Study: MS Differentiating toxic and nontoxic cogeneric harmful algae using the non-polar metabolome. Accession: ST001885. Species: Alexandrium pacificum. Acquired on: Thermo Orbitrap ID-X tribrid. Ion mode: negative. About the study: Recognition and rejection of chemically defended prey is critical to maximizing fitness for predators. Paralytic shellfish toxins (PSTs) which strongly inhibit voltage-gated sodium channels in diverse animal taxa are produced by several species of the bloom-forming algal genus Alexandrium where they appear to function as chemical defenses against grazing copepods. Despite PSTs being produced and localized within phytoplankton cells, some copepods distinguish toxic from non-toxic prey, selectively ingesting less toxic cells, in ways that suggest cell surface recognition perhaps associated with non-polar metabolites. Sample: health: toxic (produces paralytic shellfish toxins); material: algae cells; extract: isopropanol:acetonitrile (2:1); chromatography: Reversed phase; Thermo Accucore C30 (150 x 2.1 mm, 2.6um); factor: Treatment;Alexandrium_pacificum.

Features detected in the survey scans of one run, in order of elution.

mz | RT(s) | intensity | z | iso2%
1498.007 | 262 | 2.5e5 | 1 | 54
933.539 | 262 | 2.3e5 | 1 | -
467.448 | 262 | 2.3e5 | - | -
853.563 | 262 | 1.8e5 | - | -
703.515 | 263 | 1.9e5 | 1 | -
797.558 | 263 | 1.4e5 | - | -
774.495 | 263 | 2.7e5 | 1 | -
869.500 | 263 | 2.6e5 | 1 | -
614.499 | 263 | 2.3e5 | - | -
173.436 | 263 | 1.8e5 | - | -
479.448 | 263 | 1.6e5 | 1 | -
705.531 | 264 | 3.5e5 | 1 | -
1260.017 | 264 | 2.2e5 | - | -
664.516 | 264 | 2.1e5 | - | -
821.534 | 264 | 1.3e5 | 1 | -
1524.006 | 264 | 1.3e5 | 1 | 74
721.502 | 264 | 4.5e5 | 1 | -
728.547 | 264 | 3.2e5 | 1 | -
1354.999 | 264 | 2.3e5 | 1 | 46
1197.871 | 264 | 1.4e5 | 1 | -
734.500 | 264 | 1.2e5 | - | -
764.511 | 264 | 1.2e5 | - | -
1347.958 | 265 | 2.0e5 | 1 | 68
719.452 | 265 | 1.5e5 | - | -
721.526 | 265 | 1.4e5 | - | -
1373.958 | 265 | 1.2e5 | 1 | -
1118.934 | 265 | 4.0e5 | 1 | 33
772.522 | 265 | 3.9e5 | - | -
1099.664 | 265 | 2.9e5 | 1 | -
659.505 | 265 | 1.8e5 | - | -
987.520 | 265 | 1.5e5 | - | -
607.458 | 265 | 1.2e5 | - | -
766.505 | 265 | 1.2e5 | 1 | -
1074.871 | 265 | 1.1e5 | 1 | -
1185.994 | 266 | 4.5e5 | 1 | 32
1286.033 | 266 | 2.7e5 | - | -
552.465 | 266 | 2.5e5 | 1 | -
1267.056 | 267 | 1.5e5 | 1 | -
689.511 | 268 | 2.4e5 | 1 | -
173.435 | 268 | 2.1e5 | - | -
754.493 | 268 | 1.3e5 | - | -
1337.026 | 268 | 6.4e5 | 1 | 32
746.488 | 268 | 4.0e5 | 1 | -
170.833 | 268 | 3.7e5 | - | -
1213.984 | 268 | 3.7e5 | 1 | 31
731.522 | 268 | 3.5e5 | 1 | -
689.547 | 268 | 3.3e5 | 1 | 33
837.529 | 268 | 3.1e5 | 1 | -
688.425 | 268 | 2.6e5 | - | -
159.975 | 268 | 2.5e5 | - | -
915.545 | 268 | 2.3e5 | 1 | -
168.836 | 268 | 2.2e5 | - | -
1287.035 | 268 | 2.0e5 | - | -
728.514 | 268 | 2.0e5 | - | -
1007.612 | 268 | 1.9e5 | 1 | -
755.531 | 268 | 1.8e5 | - | -
172.830 | 268 | 1.7e5 | - | -
706.435 | 268 | 1.5e5 | - | -
864.548 | 268 | 1.4e5 | - | -
676.516 | 268 | 1.2e5 | - | -
1294.075 | 268 | 1.1e5 | - | -
417.017 | 268 | 1.1e5 | - | -
841.521 | 269 | 4.9e5 | 1 | -
485.274 | 269 | 3.4e5 | - | -
844.595 | 269 | 2.4e5 | - | -
765.483 | 269 | 2.2e5 | - | -
630.487 | 269 | 2.0e5 | - | -
815.506 | 269 | 1.9e5 | - | -
576.476 | 269 | 1.6e5 | - | -
830.592 | 269 | 1.5e5 | - | -
967.634 | 269 | 1.5e5 | - | -
440.252 | 269 | 1.4e5 | - | -
708.503 | 269 | 1.1e5 | - | -
763.609 | 269 | 1.1e5 | - | -
798.537 | 269 | 7.6e5 | 1 | 13
793.514 | 269 | 2.9e5 | - | -
928.834 | 269 | 2.5e5 | 1 | -
523.359 | 269 | 2.4e5 | - | -
1125.680 | 269 | 2.3e5 | 1 | -
173.436 | 269 | 2.3e5 | - | -
642.490 | 269 | 2.2e5 | - | -
1103.729 | 269 | 1.9e5 | - | -
479.352 | 269 | 1.8e5 | - | -
549.359 | 269 | 1.5e5 | - | -
529.281 | 269 | 1.4e5 | - | -
1371.028 | 269 | 1.3e5 | - | -
698.476 | 269 | 1.3e5 | - | -
749.666 | 269 | 1.2e5 | 1 | -
991.634 | 269 | 1.2e5 | - | -
791.678 | 269 | 1.2e5 | - | -
841.577 | 269 | 1.2e5 | - | -
673.516 | 269 | 1.1e5 | - | -
565.011 | 269 | 1.1e5 | - | -
846.535 | 270 | 5.5e5 | 1 | 24
505.352 | 270 | 5.4e5 | 1 | -
903.636 | 270 | 2.2e5 | 1 | -
769.547 | 270 | 1.9e5 | - | -
683.489 | 270 | 1.6e5 | - | -
744.518 | 270 | 1.5e5 | - | -
785.534 | 270 | 1.3e5 | - | -
522.363 | 270 | 1.3e5 | - | -
799.530 | 270 | 1.2e5 | - | -
691.563 | 270 | 6.1e5 | 1 | 17
677.609 | 270 | 4.4e5 | 1 | 14
771.451 | 270 | 3.7e5 | 1 | -
705.531 | 270 | 3.1e5 | 1 | -
594.554 | 270 | 2.4e5 | - | -
892.541 | 270 | 2.2e5 | 1 | -
563.504 | 270 | 1.2e5 | - | -
405.071 | 270 | 1.2e5 | - | -
739.516 | 271 | 2.6e5 | 1 | -
644.492 | 271 | 1.5e5 | - | -
1254.968 | 271 | 1.5e5 | - | -
565.556 | 271 | 1.3e5 | - | -
479.090 | 271 | 1.3e5 | - | -
745.574 | 271 | 1.3e5 | - | -
293.176 | 271 | 5.5e5 | 1 | -
829.563 | 271 | 2.3e5 | 1 | -
481.463 | 271 | 2.1e5 | 1 | -
735.651 | 271 | 1.7e5 | 1 | -
453.395 | 271 | 1.2e5 | - | -
631.458 | 272 | 5.7e5 | 1 | -
1269.950 | 272 | 5.3e5 | 1 | 33
1385.071 | 272 | 3.6e5 | 1 | 41
940.614 | 272 | 3.0e5 | 1 | -
717.579 | 272 | 2.9e5 | 1 | -
1485.102 | 272 | 1.5e5 | 1 | 71
425.364 | 272 | 1.3e5 | - | -
709.505 | 272 | 1.3e5 | - | -
637.468 | 272 | 1.2e5 | - | -
1243.934 | 273 | 1.9e5 | 1 | -
815.514 | 273 | 1.5e5 | - | -
762.566 | 273 | 1.3e5 | 1 | -
840.582 | 273 | 5.5e5 | 1 | 18
1297.943 | 273 | 4.3e5 | 1 | 32
841.657 | 273 | 2.3e5 | 1 | -
639.484 | 273 | 1.9e5 | - | -
495.479 | 273 | 1.7e5 | - | -
663.484 | 273 | 1.2e5 | - | -
555.441 | 274 | 4.3e5 | 1 | -
953.652 | 274 | 4.0e5 | 1 | 23
674.467 | 274 | 2.9e5 | - | -
1323.942 | 274 | 1.5e5 | 1 | -
625.483 | 274 | 1.9e5 | - | -
584.489 | 274 | 1.2e5 | - | -
788.545 | 275 | 4.8e5 | 1 | 17
551.506 | 275 | 1.1e5 | - | -
800.590 | 275 | 6.0e5 | 1 | 13
566.478 | 275 | 3.3e5 | 1 | -
549.490 | 275 | 1.6e5 | - | -
1501.139 | 275 | 1.5e5 | 1 | -
774.573 | 276 | 3.8e5 | 1 | -
816.540 | 276 | 1.8e5 | 1 | -
818.556 | 276 | 1.2e5 | - | -
276.992 | 276 | 1.1e5 | - | -
887.520 | 276 | 3.4e5 | 1 | -
612.476 | 276 | 2.5e5 | 1 | 37
909.517 | 276 | 1.9e5 | 1 | -
683.489 | 276 | 1.9e5 | 1 | -
790.532 | 276 | 1.7e5 | 1 | -
1502.087 | 276 | 1.4e5 | 1 | -
576.499 | 277 | 2.5e5 | 1 | -
844.569 | 277 | 1.8e5 | - | -
769.468 | 277 | 1.6e5 | 1 | -
650.536 | 277 | 1.6e5 | 1 | -
702.503 | 277 | 1.4e5 | - | -
691.624 | 277 | 1.3e5 | - | -
798.610 | 278 | 5.0e5 | 1 | 14
736.483 | 278 | 2.5e5 | 1 | -
727.496 | 278 | 6.5e5 | 1 | 12
742.563 | 278 | 6.0e5 | 1 | 9
842.555 | 278 | 3.9e5 | 1 | -
879.578 | 278 | 3.4e5 | 1 | -
690.493 | 278 | 2.6e5 | 1 | -
783.521 | 278 | 2.5e5 | 1 | -
637.552 | 278 | 1.6e5 | - | -
665.609 | 278 | 1.5e5 | - | -
1132.627 | 278 | 1.3e5 | 1 | -
759.521 | 279 | 6.4e5 | 1 | -
824.553 | 279 | 6.2e5 | 1 | 12
703.496 | 279 | 4.7e5 | 1 | -
873.498 | 279 | 4.3e5 | 1 | -
774.529 | 279 | 4.0e5 | - | -
749.492 | 279 | 3.1e5 | 1 | 33
844.571 | 279 | 2.7e5 | 1 | -
901.566 | 279 | 2.6e5 | 1 | -
827.528 | 279 | 2.2e5 | 1 | -
567.510 | 279 | 2.0e5 | - | -
726.500 | 279 | 1.9e5 | - | -
897.498 | 279 | 1.2e5 | - | -
800.545 | 279 | 1.2e5 | 1 | -
802.531 | 279 | 3.2e5 | - | -
780.509 | 280 | 4.2e5 | 1 | -
659.537 | 280 | 1.2e5 | - | -
702.508 | 281 | 5.0e5 | 1 | -
734.519 | 281 | 2.3e5 | 1 | -
656.502 | 281 | 1.5e5 | - | -
663.568 | 281 | 1.4e5 | 1 | -
689.584 | 281 | 2.1e5 | 1 | -
1311.081 | 281 | 2.1e5 | 1 | 62
788.495 | 281 | 1.2e5 | - | -
677.515 | 282 | 4.9e5 | 1 | -
1252.044 | 282 | 3.5e5 | 1 | 44
760.504 | 282 | 2.6e5 | - | -
1074.621 | 282 | 2.5e5 | 1 | 35
1214.026 | 282 | 2.5e5 | 1 | -
843.672 | 282 | 2.0e5 | 1 | -
751.694 | 282 | 1.9e5 | 1 | -
793.513 | 282 | 1.7e5 | - | -
743.532 | 282 | 1.4e5 | - | -
703.527 | 282 | 1.3e5 | - | -
674.517 | 283 | 4.5e5 | 1 | 19
844.595 | 283 | 4.2e5 | 1 | -
566.478 | 283 | 2.3e5 | 1 | -
746.539 | 283 | 1.5e5 | - | -
705.550 | 283 | 1.3e5 | - | -
673.521 | 283 | 1.2e5 | - | -
1097.880 | 283 | 4.1e5 | 1 | 29
669.436 | 283 | 4.0e5 | 1 | -
1337.097 | 283 | 3.0e5 | 1 | -
1110.965 | 283 | 2.1e5 | 1 | -
806.525 | 283 | 1.6e5 | - | -
744.535 | 283 | 1.3e5 | - | -
1096.883 | 283 | 1.3e5 | - | -
937.611 | 283 | 1.3e5 | 1 | -
760.450 | 284 | 1.9e5 | 1 | -
507.443 | 284 | 1.7e5 | 1 | -
1365.057 | 284 | 1.7e5 | 1 | -
704.547 | 284 | 2.7e5 | - | -
745.536 | 284 | 2.6e5 | - | -
754.563 | 284 | 2.1e5 | 1 | -
897.509 | 284 | 1.3e5 | - | -
829.521 | 285 | 3.2e5 | 1 | -
959.913 | 285 | 2.4e5 | 1 | -
1173.911 | 285 | 1.2e5 | 1 | -
1186.045 | 285 | 1.2e5 | - | -
565.456 | 286 | 2.8e5 | 1 | -
824.485 | 286 | 1.4e5 | - | -
924.657 | 286 | 6.6e5 | 1 | 23
1007.612 | 286 | 4.7e5 | 1 | -
514.460 | 286 | 2.0e5 | 1 | -
172.830 | 286 | 1.2e5 | - | -
551.034 | 286 | 1.2e5 | - | -
699.476 | 287 | 6.4e5 | 1 | 29
686.477 | 287 | 2.9e5 | - | -
841.656 | 287 | 2.3e5 | 1 | -
923.525 | 287 | 2.0e5 | 1 | -
867.545 | 287 | 1.6e5 | - | -
1325.973 | 287 | 1.4e5 | 1 | -
963.626 | 287 | 1.3e5 | 1 | -
855.537 | 288 | 6.1e5 | 1 | 14
752.515 | 288 | 5.8e5 | - | -
567.510 | 288 | 5.4e5 | - | -
633.473 | 288 | 3.9e5 | 1 | -
654.531 | 288 | 3.9e5 | 1 | -
627.465 | 288 | 3.7e5 | 1 | -
823.482 | 288 | 2.7e5 | - | -
170.833 | 288 | 2.2e5 | - | -
672.488 | 288 | 2.2e5 | 1 | -
1249.942 | 288 | 2.2e5 | 1 | -
1085.945 | 288 | 2.0e5 | 1 | -
523.474 | 288 | 1.6e5 | - | -
754.464 | 288 | 1.2e5 | - | -
684.524 | 288 | 5.4e5 | 1 | 14
975.955 | 289 | 3.6e5 | 1 | -
830.592 | 289 | 2.6e5 | 1 | -
1124.661 | 289 | 1.7e5 | 1 | -
853.620 | 289 | 1.5e5 | 1 | -
745.468 | 289 | 3.4e5 | 1 | -
979.667 | 289 | 2.2e5 | 1 | -
568.513 | 289 | 2.1e5 | - | -
765.636 | 289 | 1.5e5 | 1 | -
168.836 | 289 | 1.4e5 | - | -
662.617 | 289 | 1.2e5 | - | -
549.490 | 289 | 1.2e5 | - | -
636.521 | 290 | 4.0e5 | 1 | -
581.457 | 290 | 3.9e5 | 1 | -
769.547 | 290 | 3.7e5 | 1 | 32
842.555 | 290 | 3.5e5 | 1 | -
872.626 | 290 | 1.7e5 | 1 | -
663.629 | 290 | 1.5e5 | 1 | -
844.571 | 290 | 1.5e5 | 1 | -
998.514 | 290 | 1.3e5 | 1 | -
493.464 | 290 | 1.3e5 | - | -
401.005 | 290 | 1.1e5 | - | -
659.489 | 290 | 2.6e5 | 1 | -
637.461 | 290 | 2.4e5 | 1 | -
779.547 | 290 | 2.2e5 | 1 | -
1275.958 | 290 | 1.5e5 | 1 | -
649.460 | 290 | 1.3e5 | - | -
889.545 | 290 | 1.2e5 | - | -
702.500 | 291 | 7.1e5 | - | -
621.582 | 291 | 5.4e5 | 1 | -
689.500 | 291 | 2.6e5 | 1 | -
661.614 | 291 | 2.0e5 | - | -
1301.974 | 291 | 1.5e5 | 1 | -
513.457 | 291 | 1.2e5 | - | -
729.531 | 291 | 4.4e5 | 1 | 21
773.467 | 291 | 1.6e5 | 1 | -
771.484 | 292 | 2.9e5 | 1 | -
677.515 | 292 | 2.7e5 | 1 | -
826.569 | 292 | 1.1e5 | 1 | -
903.582 | 293 | 4.4e5 | 1 | 21
845.688 | 293 | 2.0e5 | 1 | -
785.536 | 293 | 1.6e5 | 1 | -
775.508 | 293 | 1.3e5 | 1 | -
825.566 | 294 | 1.8e5 | - | -
899.514 | 294 | 1.7e5 | 1 | -
212.911 | 294 | 1.6e5 | - | -
750.529 | 294 | 4.8e5 | 1 | -
829.543 | 294 | 2.6e5 | 1 | -
299.099 | 296 | 4.9e5 | 1 | -
624.520 | 296 | 2.5e5 | 1 | -
1107.703 | 296 | 1.8e5 | 1 | -
692.508 | 296 | 1.6e5 | - | -
803.528 | 296 | 1.1e5 | 1 | -
991.631 | 296 | 2.5e5 | 1 | 28
715.496 | 296 | 1.2e5 | 1 | -
720.472 | 297 | 1.3e5 | - | -
721.468 | 297 | 3.7e5 | 1 | -
666.531 | 297 | 3.2e5 | 1 | -
679.624 | 297 | 1.5e5 | - | -
652.484 | 298 | 5.4e5 | - | -
345.104 | 298 | 2.5e5 | - | -
870.548 | 298 | 1.7e5 | - | -
627.465 | 299 | 3.0e5 | 1 | -
756.578 | 299 | 1.6e5 | 1 | -
855.537 | 299 | 4.8e5 | 1 | -
692.547 | 299 | 3.2e5 | 1 | -
649.614 | 299 | 2.3e5 | - | -
654.531 | 299 | 2.0e5 | 1 | -
703.563 | 299 | 1.8e5 | 1 | -
709.505 | 300 | 3.9e5 | 1 | -
699.476 | 300 | 3.4e5 | 1 | 30
843.672 | 300 | 2.2e5 | 1 | -
683.489 | 300 | 1.9e5 | 1 | -
673.460 | 300 | 1.7e5 | 1 | -
797.467 | 300 | 1.7e5 | 1 | -
823.483 | 300 | 3.0e5 | 1 | 17
752.516 | 300 | 3.0e5 | - | -
830.637 | 300 | 1.2e5 | 1 | -
726.500 | 301 | 3.0e5 | - | -
923.525 | 301 | 1.6e5 | 1 | -
795.484 | 301 | 1.5e5 | 1 | -
821.500 | 301 | 1.4e5 | 1 | -
563.504 | 301 | 1.2e5 | - | -
200.859 | 301 | 1.1e5 | - | -
955.667 | 302 | 3.7e5 | 1 | -
674.536 | 302 | 1.7e5 | - | -
739.516 | 302 | 1.4e5 | 1 | -
606.510 | 302 | 1.8e5 | 1 | -
218.989 | 302 | 1.1e5 | - | -
988.710 | 303 | 2.5e5 | 1 | 27
591.572 | 304 | 7.4e5 | - | -
814.561 | 304 | 3.3e5 | 1 | -
1009.699 | 304 | 1.7e5 | 1 | -
649.460 | 304 | 1.6e5 | - | -
747.589 | 304 | 1.2e5 | - | -
655.515 | 304 | 3.5e5 | 1 | -
706.563 | 304 | 2.2e5 | 1 | -
622.586 | 304 | 2.0e5 | - | -
769.511 | 304 | 1.4e5 | 1 | -
999.534 | 304 | 1.3e5 | 1 | -
771.589 | 304 | 1.3e5 | - | -
659.489 | 305 | 4.2e5 | - | -
248.961 | 305 | 3.5e5 | - | -
681.531 | 305 | 2.5e5 | 1 | -
773.467 | 305 | 1.8e5 | - | -
716.524 | 305 | 4.2e5 | 1 | -
1301.974 | 305 | 2.5e5 | 1 | 38
993.647 | 305 | 2.5e5 | 1 | -
635.598 | 305 | 2.2e5 | 1 | -
605.588 | 305 | 2.0e5 | 1 | -
651.568 | 305 | 1.8e5 | - | -
770.487 | 305 | 1.6e5 | - | -
771.484 | 306 | 5.1e5 | 1 | -
1005.683 | 306 | 5.0e5 | 1 | 29
677.584 | 306 | 4.6e5 | 1 | -
818.592 | 306 | 3.1e5 | 1 | -
341.145 | 306 | 1.4e5 | - | -
698.540 | 306 | 1.9e5 | - | -
473.005 | 306 | 1.1e5 | - | -
1173.291 | 307 | 7.4e5 | 1 | 91
703.599 | 307 | 4.2e5 | 1 | -
593.082 | 307 | 1.7e5 | - | -
651.520 | 307 | 1.3e5 | - | -
639.484 | 307 | 5.3e5 | 1 | -
729.512 | 308 | 6.8e5 | 1 | 15
844.607 | 308 | 3.7e5 | 1 | 15
789.625 | 308 | 2.4e5 | 1 | -
728.515 | 308 | 2.2e5 | - | -
797.499 | 308 | 1.6e5 | 1 | -
397.889 | 308 | 1.1e5 | - | -
779.652 | 309 | 5.8e5 | 1 | 15
728.475 | 310 | 4.1e5 | 1 | -
291.008 | 310 | 1.6e5 | - | -
387.026 | 310 | 1.5e5 | - | -
855.559 | 311 | 2.2e5 | 1 | -
1080.698 | 311 | 1.4e5 | - | -
759.550 | 311 | 1.4e5 | 1 | -
